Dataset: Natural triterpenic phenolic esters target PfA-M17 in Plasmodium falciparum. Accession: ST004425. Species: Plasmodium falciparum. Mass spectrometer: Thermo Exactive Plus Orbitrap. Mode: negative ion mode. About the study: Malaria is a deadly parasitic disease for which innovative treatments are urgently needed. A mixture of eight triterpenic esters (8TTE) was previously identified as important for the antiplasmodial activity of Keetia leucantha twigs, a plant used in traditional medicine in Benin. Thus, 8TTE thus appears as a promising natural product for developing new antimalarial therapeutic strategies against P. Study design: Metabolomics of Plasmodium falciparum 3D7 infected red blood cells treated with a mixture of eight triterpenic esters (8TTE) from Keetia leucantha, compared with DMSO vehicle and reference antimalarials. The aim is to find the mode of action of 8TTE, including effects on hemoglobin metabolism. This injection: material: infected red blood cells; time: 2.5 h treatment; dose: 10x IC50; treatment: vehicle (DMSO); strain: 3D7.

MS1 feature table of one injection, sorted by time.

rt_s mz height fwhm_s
916 141.092 1.4e6 23
916 504.944 9.5e5 4
916 199.969 5.9e5 5
917 442.017 3.6e6 6
917 723.193 3.2e6 5
917 371.538 3.0e6 5
917 400.945 2.1e6 5
917 684.171 1.4e6 5
917 860.135 8.3e5 4
917 260.488 8.2e5 6
917 703.682 6.8e5 3
917 372.040 6.4e5 5
917 744.084 1.6e6 5
917 241.479 1.1e6 5
917 287.198 8.7e5 9
917 258.171 7.7e5 10
918 155.071 4.2e6 22
918 191.020 2.9e6 21
918 415.354 2.7e6 13
918 230.140 9.9e5 7
918 246.941 3.3e6 5
918 391.310 7.7e5 13
918 366.583 6.4e5 6
919 244.155 4.6e6 3
919 715.196 4.9e5 6
920 252.992 1.9e6 6
920 416.358 7.1e5 12
920 158.923 5.2e5 7
921 284.223 3.3e6 8
921 343.260 1.6e6 17
921 300.218 8.7e5 9
921 325.602 5.2e5 6
922 186.113 1.7e6 9
922 258.135 7.2e5 10
922 126.500 5.5e5 7
922 883.162 1.3e6 10
922 215.176 5.5e5 15
922 617.585 5.3e5 8
924 191.092 3.2e6 15
924 366.928 6.6e5 11
